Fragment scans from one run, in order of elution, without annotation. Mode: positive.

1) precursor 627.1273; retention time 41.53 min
[137.0017, 54];[146.9846, 26];[158.9609, 29];[211.0190, 29];[242.9222, 23];[285.0408, 36];[311.2904, 29];[359.0526, 25];[396.1020, 23];[469.0933, 23];[541.1217, 69];[542.1176, 61];[543.1215, 24];[559.1313, 1000];[560.1335, 472];[561.1294, 365];[562.1294, 125];[563.1247, 35];[581.1132, 49];[582.1218, 38];[583.1064, 27];[624.6210, 35]

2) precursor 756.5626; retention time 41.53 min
[146.9828, 333];[148.0011, 57];[148.1245, 57];[164.0079, 127];[184.0734, 1000];[185.1280, 72];[187.1487, 70];[294.3122, 84];[339.2881, 68];[361.2754, 219];[362.2770, 170];[363.2821, 145];[392.2908, 97];[430.9184, 93];[500.3098, 77];[551.4953, 57];[573.3818, 59];[573.4832, 251];[574.4949, 138];[611.5370, 61];[697.4753, 217];[698.4876, 68]

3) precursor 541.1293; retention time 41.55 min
[149.9081, 207];[223.0635, 495];[224.0614, 256];[225.0622, 512];[226.9540, 207];[227.0399, 256];[262.1048, 207];[269.0023, 231];[281.0537, 239];[284.0480, 264];[285.0123, 215];[286.0104, 685];[287.0059, 372];[299.0620, 388];[301.0547, 438];[321.0953, 198];[345.9774, 281];[355.0706, 364];[356.0692, 908];[357.0697, 1000];[359.0762, 198];[373.0957, 364]

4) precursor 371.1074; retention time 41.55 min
[111.0406, 88];[117.0701, 100];[147.0650, 185];[149.0464, 258];[151.0240, 135];[167.0548, 250];[169.0358, 104];[248.9881, 96];[250.9666, 81];[251.9692, 100];[266.9968, 489];[268.9838, 104];[270.2493, 81];[270.9791, 119];[281.0490, 154];[285.0097, 1000];[286.0104, 615];[287.0133, 165];[299.0626, 554];[300.0651, 173];[301.0599, 112];[303.0191, 108]

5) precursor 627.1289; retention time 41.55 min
[137.0001, 60];[138.0011, 22];[211.0223, 53];[226.9532, 36];[311.2906, 35];[326.2172, 23];[359.0548, 50];[467.1022, 72];[468.1036, 29];[541.1225, 63];[542.1185, 34];[543.1251, 36];[544.1198, 34];[559.1312, 1000];[560.1326, 459];[561.1318, 332];[561.4763, 27];[562.1310, 127];[581.1119, 85];[582.1153, 71];[584.1284, 22];[624.6405, 28]

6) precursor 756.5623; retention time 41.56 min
[123.1156, 111];[125.0001, 76];[131.0838, 101];[136.1198, 62];[146.9820, 383];[184.0748, 1000];[197.1217, 82];[204.1867, 71];[226.9491, 92];[247.2444, 109];[325.2197, 60];[361.2738, 372];[362.2758, 147];[365.3015, 60];[392.2984, 68];[485.2862, 68];[551.4965, 106];[573.4809, 177];[574.4827, 68];[612.5494, 65];[613.5475, 65];[697.4760, 285]

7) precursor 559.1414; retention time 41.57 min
[559.1317, 1000]

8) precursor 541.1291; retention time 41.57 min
[149.0462, 449];[223.0633, 1000];[225.0496, 349];[229.0334, 248];[266.3058, 275];[267.9955, 358];[268.9849, 275];[282.0529, 284];[285.0078, 449];[286.0084, 624];[287.0072, 422];[299.0713, 468];[300.0586, 651];[301.0593, 404];[355.0658, 724];[356.0711, 431];[357.0660, 551];[358.0597, 229];[371.2359, 257];[417.0403, 239];[444.6963, 220];[532.3515, 220]

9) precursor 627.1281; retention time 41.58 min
[135.0017, 27];[137.0001, 32];[146.9843, 24];[211.0216, 32];[226.9530, 48];[311.2965, 32];[359.0582, 76];[393.0763, 32];[467.1014, 56];[468.0926, 36];[541.1237, 49];[542.1196, 51];[543.1232, 38];[545.2052, 24];[559.0187, 27];[559.1290, 1000];[560.1313, 450];[561.1290, 245];[562.1307, 96];[581.1124, 42];[582.1185, 49];[583.1053, 59]

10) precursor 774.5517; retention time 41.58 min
[91.0539, 46];[120.9671, 30];[145.9969, 42];[146.9765, 29];[158.9638, 46];[164.0067, 213];[184.0726, 1000];[185.0773, 60];[195.0025, 67];[226.9506, 75];[285.0595, 30];[361.2698, 59];[385.2805, 57];[386.2765, 56];[387.2914, 47];[463.2198, 61];[635.5407, 34];[731.5035, 104];[732.5098, 53];[772.4937, 35];[772.6056, 30];[774.5461, 110]

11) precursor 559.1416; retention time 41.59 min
[559.1331, 1000]

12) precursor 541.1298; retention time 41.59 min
[135.0064, 441];[158.9673, 387];[207.0310, 420];[224.0661, 430];[225.0390, 634];[227.0397, 366];[256.2637, 355];[267.9975, 473];[281.0481, 301];[282.0535, 527];[285.0059, 420];[286.0108, 527];[287.0146, 290];[299.0643, 409];[300.0608, 409];[301.0617, 398];[355.0684, 452];[356.0723, 699];[357.0702, 1000];[358.0677, 473];[360.0294, 398];[373.0938, 333]

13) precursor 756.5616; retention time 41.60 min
[119.0814, 84];[124.9979, 79];[146.9816, 582];[164.0083, 106];[184.0733, 1000];[185.0775, 96];[226.9535, 99];[308.3200, 67];[339.2877, 79];[361.2744, 293];[362.2818, 178];[365.2693, 82];[392.2878, 65];[425.1321, 87];[443.2389, 62];[551.4921, 70];[573.4847, 183];[574.4872, 120];[612.5518, 125];[697.4714, 202];[698.4866, 67];[753.5583, 65]

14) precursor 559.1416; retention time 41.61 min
[559.1318, 1000]

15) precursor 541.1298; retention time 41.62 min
[136.0850, 185];[200.9514, 254];[223.0595, 315];[224.0670, 277];[225.0552, 185];[226.0451, 315];[227.9606, 200];[283.0510, 285];[285.0135, 577];[286.0099, 362];[287.0112, 585];[298.0437, 192];[299.0605, 300];[300.0635, 431];[301.0627, 623];[355.0689, 246];[356.0687, 392];[357.0681, 1000];[358.0706, 285];[359.0762, 239];[362.0238, 262];[496.6915, 208]

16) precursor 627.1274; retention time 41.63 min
[136.9987, 109];[147.1170, 30];[226.9508, 33];[285.0368, 37];[287.1985, 34];[359.0530, 37];[360.0519, 25];[467.1048, 50];[468.1069, 51];[469.0972, 30];[487.2942, 25];[541.1160, 47];[542.1246, 57];[543.1187, 45];[558.0510, 30];[559.1320, 1000];[560.1304, 540];[561.1292, 357];[562.1358, 70];[563.1349, 30];[581.1150, 77];[582.1251, 46]

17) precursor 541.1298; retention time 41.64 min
[223.0632, 9];[225.0508, 10];[226.0465, 10];[266.9994, 11];[267.9890, 11];[270.9730, 11];[273.1036, 8];[281.0476, 8];[285.0128, 14];[286.0096, 14];[287.0077, 14];[299.0778, 9];[301.0662, 18];[346.9780, 11];[355.0645, 17];[356.0672, 20];[357.0688, 35];[358.0627, 11];[359.0321, 7];[359.0642, 7];[360.0383, 11];[541.1224, 1000]

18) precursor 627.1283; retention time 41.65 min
[137.0009, 61];[158.9622, 48];[226.9498, 54];[285.0381, 64];[294.9442, 38];[359.0533, 70];[467.1064, 45];[468.1001, 42];[468.1347, 44];[469.0946, 49];[541.1293, 132];[542.1108, 77];[543.1208, 44];[559.1316, 1000];[560.1310, 514];[561.1312, 431];[562.1280, 214];[563.1365, 51];[581.1166, 60];[582.1060, 49];[584.1093, 33];[624.6160, 45]

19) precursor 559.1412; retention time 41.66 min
[559.1321, 1000]

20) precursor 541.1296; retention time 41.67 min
[151.0437, 6];[223.0634, 10];[224.0630, 11];[259.1137, 8];[281.0927, 7];[282.0490, 8];[284.0493, 6];[285.0107, 11];[287.0106, 8];[299.0575, 14];[300.0607, 8];[301.0566, 21];[302.0651, 6];[303.0553, 9];[355.0620, 10];[356.0738, 16];[357.0755, 11];[358.0644, 7];[362.0453, 7];[418.0386, 6];[539.4144, 8];[541.1216, 1000]

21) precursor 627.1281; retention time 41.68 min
[158.9637, 43];[211.0259, 53];[226.9509, 148];[227.9547, 58];[228.9493, 40];[287.1886, 38];[297.1316, 42];[302.0905, 43];[359.0535, 40];[393.0767, 51];[467.0989, 103];[541.1125, 130];[542.1230, 71];[543.1125, 83];[558.1735, 42];[559.1300, 1000];[560.1328, 540];[561.1277, 385];[562.1247, 106];[563.1335, 47];[581.1143, 45];[583.0945, 60]

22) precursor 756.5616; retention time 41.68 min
[128.9790, 69];[146.9806, 552];[184.0734, 1000];[189.1613, 94];[213.1592, 81];[226.9536, 115];[337.2781, 71];[339.2877, 84];[361.2741, 394];[362.2743, 300];[363.2858, 84];[364.2910, 107];[392.3047, 122];[478.3260, 69];[551.5192, 109];[573.4834, 193];[590.5419, 69];[613.5541, 76];[697.4719, 209];[698.4634, 66];[698.5238, 74];[699.4912, 94]

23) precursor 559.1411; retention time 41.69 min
[559.1319, 1000]

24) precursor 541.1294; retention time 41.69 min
[158.9682, 509];[221.0823, 403];[223.0645, 456];[224.0627, 1000];[225.0344, 597];[259.1073, 386];[267.0047, 737];[281.0504, 509];[283.2568, 386];[286.0031, 579];[287.0079, 526];[287.9998, 474];[299.0630, 614];[300.0630, 526];[347.9789, 386];[355.0744, 825];[356.0716, 982];[357.0683, 859];[358.0657, 667];[360.0860, 403];[418.2732, 439];[514.4156, 456]

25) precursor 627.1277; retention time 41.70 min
[117.0336, 29];[137.0022, 48];[139.0207, 32];[158.9631, 75];[175.0201, 34];[211.0120, 40];[226.9494, 74];[247.2015, 33];[254.2530, 33];[285.0330, 46];[286.0308, 30];[391.3285, 29];[467.0977, 40];[542.1370, 86];[545.1141, 50];[559.1324, 1000];[560.1322, 435];[561.1263, 242];[562.1302, 205];[563.1185, 34];[624.6458, 42];[625.5878, 45]

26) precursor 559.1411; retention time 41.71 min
[559.1324, 1000]

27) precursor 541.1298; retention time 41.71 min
[147.0641, 413];[151.1156, 397];[223.0674, 635];[224.0659, 635];[225.0489, 730];[226.9453, 555];[266.9973, 651];[281.0578, 445];[283.0468, 524];[285.0153, 524];[286.0113, 762];[299.0667, 714];[300.0619, 397];[300.0898, 794];[301.0668, 540];[340.0422, 413];[345.9741, 540];[355.0759, 571];[356.0709, 603];[357.0654, 1000];[358.0615, 794];[418.0255, 555]

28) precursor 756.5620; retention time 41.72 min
[91.0521, 69];[139.1591, 64];[146.9820, 351];[149.1304, 66];[184.0736, 1000];[200.1558, 64];[203.1794, 90];[361.2767, 455];[362.2323, 66];[362.2753, 311];[362.9238, 82];[392.2838, 154];[393.3002, 98];[425.1365, 69];[429.1715, 69];[551.4996, 125];[573.4763, 277];[575.4908, 74];[697.4754, 223];[698.4745, 176];[753.5543, 101];[754.5587, 101]

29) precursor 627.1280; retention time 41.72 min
[137.0025, 104];[138.0520, 47];[139.0255, 41];[158.9624, 45];[211.0189, 41];[283.2469, 43];[283.2971, 43];[287.0439, 45];[359.0557, 57];[434.0683, 53];[467.1078, 154];[541.1161, 120];[542.1274, 89];[543.1234, 49];[555.5043, 53];[559.1304, 1000];[560.1328, 518];[561.1296, 299];[562.1281, 104];[581.1133, 77];[582.1207, 128];[583.1157, 57]

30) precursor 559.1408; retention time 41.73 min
[559.1331, 1000]

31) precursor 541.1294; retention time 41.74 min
[147.0666, 485];[149.0445, 368];[152.0459, 397];[167.0542, 485];[198.9763, 456];[223.0626, 691];[224.0643, 427];[225.0603, 544];[227.0419, 427];[282.0489, 456];[285.0112, 471];[286.0103, 633];[287.0067, 662];[299.0623, 750];[300.0632, 441];[301.0595, 618];[356.0734, 485];[357.0669, 1000];[358.0616, 662];[359.0196, 441];[361.0515, 382];[539.4178, 588]

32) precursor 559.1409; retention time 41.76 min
[559.1326, 1000]

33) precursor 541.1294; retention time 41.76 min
[90.9745, 5];[151.0205, 5];[200.9480, 9];[224.0622, 15];[225.0578, 7];[226.9471, 5];[281.0699, 9];[282.0480, 7];[283.0524, 10];[284.0777, 6];[285.0095, 8];[300.0589, 8];[301.0600, 9];[355.0677, 13];[356.0745, 8];[357.0697, 20];[358.0738, 6];[369.2515, 5];[417.0356, 6];[471.1663, 6];[533.2846, 5];[541.1213, 1000]

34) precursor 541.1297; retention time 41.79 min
[147.0672, 385];[223.0617, 423];[224.0634, 602];[285.0107, 770];[286.0091, 770];[299.0652, 833];[300.0610, 564];[301.0647, 487];[356.0686, 487];[357.0665, 1000];[417.0367, 423]

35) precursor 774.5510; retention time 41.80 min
[145.9998, 65];[164.0086, 228];[184.0735, 1000];[185.0760, 67];[186.0761, 40];[195.0056, 43];[226.9510, 226];[307.3020, 52];[361.2754, 45];[362.9265, 93];[385.2682, 78];[386.2815, 106];[387.2906, 83];[390.2713, 35];[430.9141, 76];[437.1869, 47];[463.2296, 43];[633.5121, 40];[731.4965, 70];[732.4854, 35];[734.5206, 32];[774.5440, 154]

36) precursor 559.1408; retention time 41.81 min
[559.1317, 1000]

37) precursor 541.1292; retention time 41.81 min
[135.0027, 248];[147.0613, 230];[223.0631, 372];[225.0427, 398];[226.0372, 336];[281.0458, 230];[282.0534, 310];[283.0506, 248];[286.0088, 301];[287.0090, 327];[299.0632, 460];[300.0625, 274];[301.0561, 292];[355.0669, 1000];[356.0701, 478];[357.0655, 681];[359.0555, 363];[523.7690, 265]

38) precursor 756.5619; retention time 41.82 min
[73.9265, 109];[120.9661, 125];[146.9821, 712];[164.9911, 109];[184.0724, 1000];[185.0742, 152];[234.1830, 97];[294.3141, 105];[313.2949, 93];[339.2946, 109];[361.2745, 343];[362.2773, 167];[392.2975, 202];[393.2976, 132];[445.1535, 93];[551.5091, 265];[573.4769, 125];[612.5569, 113];[697.4766, 479];[698.4770, 136];[753.5691, 101];[756.5529, 296]

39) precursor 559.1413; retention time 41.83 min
[559.1316, 1000]

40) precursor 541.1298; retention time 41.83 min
[129.9901, 471];[149.0472, 356];[223.0617, 930];[224.0638, 333];[225.0517, 494];[226.0495, 437];[268.9908, 471];[281.0469, 506];[282.0440, 448];[283.0516, 540];[285.0081, 471];[299.0612, 977];[301.0616, 414];[303.0572, 425];[355.0687, 379];[356.0708, 460];[357.0684, 1000];[358.0648, 402];[417.0322, 333];[477.3300, 368];[538.4005, 471];[539.2283, 448]

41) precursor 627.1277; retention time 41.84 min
[158.9626, 79];[211.0185, 82];[226.9511, 71];[311.2957, 40];[340.3572, 87];[355.1616, 38];[357.2390, 38];[359.0590, 52];[393.0716, 52];[455.2858, 43];[467.1042, 71];[479.3258, 40];[541.1172, 141];[542.1237, 38];[543.1119, 44];[559.1330, 1000];[560.1299, 749];[561.1296, 351];[562.1273, 220];[563.1324, 41];[581.1334, 93];[582.1138, 66]

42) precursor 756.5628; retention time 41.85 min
[120.9665, 83];[146.9806, 489];[164.0081, 214];[164.9915, 96];[184.0727, 1000];[185.0719, 106];[203.1773, 142];[226.9527, 228];[269.2250, 109];[294.9350, 165];[337.2792, 92];[361.2742, 300];[362.2744, 353];[363.2781, 89];[392.2929, 116];[551.5004, 96];[573.4851, 281];[611.5333, 102];[613.5400, 86];[697.4745, 244];[698.4901, 129];[699.4806, 135]

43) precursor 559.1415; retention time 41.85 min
[559.1323, 1000]

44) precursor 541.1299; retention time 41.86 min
[149.0484, 495];[223.0634, 828];[225.0407, 290];[226.0558, 334];[226.9571, 290];[254.2656, 290];[283.0378, 376];[286.0052, 527];[287.0112, 355];[299.0636, 613];[300.0630, 559];[301.0552, 732];[355.0764, 527];[356.0719, 1000];[357.0642, 559];[358.0674, 290];[418.0413, 301];[496.0404, 290];[526.2563, 387];[539.3890, 344]

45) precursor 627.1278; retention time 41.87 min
[137.0014, 58];[139.0394, 30];[158.9613, 35];[184.0716, 27];[211.0190, 63];[226.9493, 35];[359.0596, 55];[360.0541, 31];[393.0714, 47];[467.0962, 39];[541.1130, 104];[542.1201, 71];[543.1224, 31];[559.1323, 1000];[559.6866, 34];[560.0630, 31];[560.1300, 430];[561.1297, 268];[562.1283, 142];[581.1119, 67];[582.1129, 51];[583.1165, 50]

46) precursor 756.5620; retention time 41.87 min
[105.0705, 79];[107.8852, 79];[131.0851, 101];[146.9813, 585];[158.9622, 94];[164.9917, 104];[184.0729, 1000];[185.0777, 138];[205.1936, 110];[226.9497, 135];[307.2227, 82];[337.2649, 138];[361.2701, 226];[362.2726, 264];[363.2820, 135];[393.3037, 104];[487.2064, 88];[551.4952, 164];[573.4822, 176];[697.4773, 179];[698.4745, 223];[756.5540, 343]

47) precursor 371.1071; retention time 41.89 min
[86.9819, 90];[109.1028, 79];[133.0139, 169];[149.0454, 94];[150.0445, 97];[167.0572, 209];[224.1792, 90];[224.9837, 76];[225.0474, 155];[250.9660, 137];[267.0002, 565];[267.9969, 176];[268.9780, 338];[269.9804, 248];[281.0526, 176];[283.0293, 237];[285.0083, 1000];[286.0111, 219];[299.0622, 540];[300.0605, 273];[301.0631, 245];[303.0210, 144]

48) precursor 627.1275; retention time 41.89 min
[121.0114, 28];[137.0021, 88];[158.9644, 68];[212.0177, 43];[222.0855, 28];[285.0397, 37];[352.7855, 34];[358.3676, 27];[360.0547, 45];[393.0789, 33];[541.1188, 107];[542.1202, 46];[543.1171, 52];[559.1313, 1000];[559.2354, 43];[560.1331, 672];[561.1312, 584];[562.1304, 167];[563.1322, 61];[581.1088, 78];[583.1136, 71];[624.6236, 31]

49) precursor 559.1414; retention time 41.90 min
[559.1319, 1000]

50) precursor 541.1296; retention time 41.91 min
[223.0625, 279];[224.0614, 468];[225.0650, 306];[227.0388, 423];[268.0001, 261];[268.9919, 351];[281.0507, 279];[283.0520, 342];[284.0471, 234];[285.0132, 306];[286.0107, 802];[287.0027, 1000];[299.0643, 766];[300.0610, 270];[301.0607, 369];[342.0208, 387];[355.0714, 622];[356.0690, 468];[357.0642, 838];[361.0223, 315];[372.1120, 270];[418.0656, 288]

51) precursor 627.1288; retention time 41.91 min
[136.9998, 107];[138.0004, 29];[158.9631, 33];[211.0221, 33];[226.9509, 90];[283.2646, 27];[285.0362, 47];[359.0522, 33];[468.1061, 39];[541.1175, 121];[542.1201, 144];[543.1232, 43];[559.1310, 1000];[560.1330, 502];[561.1273, 462];[562.1276, 217];[563.1334, 71];[581.1064, 61];[582.1143, 49];[583.1027, 45];[624.6294, 31];[625.6209, 32]

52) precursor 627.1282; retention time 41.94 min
[137.0015, 68];[158.9682, 31];[159.9716, 28];[211.0186, 87];[226.9511, 91];[285.0398, 61];[311.3013, 39];[312.0191, 28];[356.1883, 29];[541.1206, 118];[542.1172, 54];[543.1158, 56];[544.1243, 36];[559.1322, 1000];[560.1333, 644];[561.1283, 334];[562.1320, 141];[563.1367, 37];[581.1133, 46];[582.1042, 29];[583.1149, 56];[624.6242, 59]

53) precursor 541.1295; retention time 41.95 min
[149.0475, 524];[150.0486, 440];[223.0630, 619];[224.0664, 667];[283.0507, 381];[286.0051, 643];[286.0443, 274];[287.0046, 547];[288.0081, 321];[298.0868, 381];[299.0627, 393];[300.0598, 773];[304.0184, 452];[305.0211, 286];[342.0216, 286];[355.0725, 488];[356.0729, 1000];[358.0713, 286];[359.0627, 369];[451.7641, 309];[466.1944, 286];[539.2678, 429]

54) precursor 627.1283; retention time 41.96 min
[86.9078, 31];[137.0003, 129];[138.9950, 51];[155.0068, 31];[158.9681, 78];[211.0162, 47];[216.9193, 51];[226.9519, 136];[287.1933, 68];[359.0512, 78];[467.1096, 44];[541.1204, 119];[542.1265, 52];[543.1230, 62];[559.1313, 1000];[560.1299, 615];[560.2236, 34];[561.1313, 320];[562.1297, 113];[581.1105, 79];[582.1266, 41];[624.6135, 34]

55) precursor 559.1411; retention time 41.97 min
[559.1326, 1000]

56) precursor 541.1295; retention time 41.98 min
[147.0641, 230];[158.9632, 372];[209.0363, 274];[223.0621, 257];[224.0657, 283];[225.0455, 319];[269.0040, 327];[281.0484, 301];[285.0124, 372];[287.0038, 487];[299.0564, 274];[301.0575, 478];[356.0702, 389];[357.0676, 1000];[358.0649, 274];[359.0688, 354];[373.1003, 212];[477.3481, 212];[530.3502, 212]

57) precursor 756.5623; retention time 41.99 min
[97.0104, 60];[146.9805, 358];[164.0065, 111];[184.0726, 1000];[226.9494, 203];[237.1743, 60];[269.2296, 81];[285.2848, 60];[307.3031, 164];[361.2742, 312];[362.2747, 346];[363.2800, 111];[392.2908, 115];[419.2782, 85];[551.5049, 104];[552.5087, 74];[573.4901, 182];[574.4830, 143];[613.5547, 113];[697.4728, 201];[699.4892, 118];[756.5538, 162]

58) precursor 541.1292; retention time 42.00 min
[149.0381, 8];[167.0571, 8];[223.0661, 7];[225.0628, 6];[226.9414, 5];[227.0432, 5];[240.1137, 5];[266.9912, 5];[267.9974, 6];[283.0531, 6];[287.0143, 7];[299.0601, 9];[300.0578, 11];[301.0607, 11];[328.9632, 7];[334.0782, 5];[355.0734, 7];[356.0722, 8];[376.0095, 5];[538.3978, 11];[541.1213, 1000]

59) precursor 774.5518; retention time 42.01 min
[120.9663, 48];[125.0002, 36];[145.9985, 33];[164.0087, 273];[184.0731, 1000];[185.0759, 61];[186.0769, 42];[195.0013, 33];[226.9512, 147];[361.2759, 36];[362.9261, 89];[385.2693, 51];[386.2721, 29];[387.2900, 70];[390.2789, 43];[430.9174, 33];[442.2980, 31];[611.5383, 28];[633.5087, 31];[731.4991, 75];[772.6166, 30];[774.5420, 68]

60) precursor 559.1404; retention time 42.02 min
[357.0685, 875];[556.1702, 625];[557.0941, 1000]

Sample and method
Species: Homo sapiens
Instrument: maXis
Study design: Sputum samples from people with cystic fibrosis are compared with samples from non-CF (healthy) individuals by LC-MS/MS on a maXis instrument. The design supports a comparison of disease groups.
Material: sputum
Clinical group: cystic fibrosis
Method: maXis instrument, HPLC
Data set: CF sputum HPLC CF v non-CF maxis
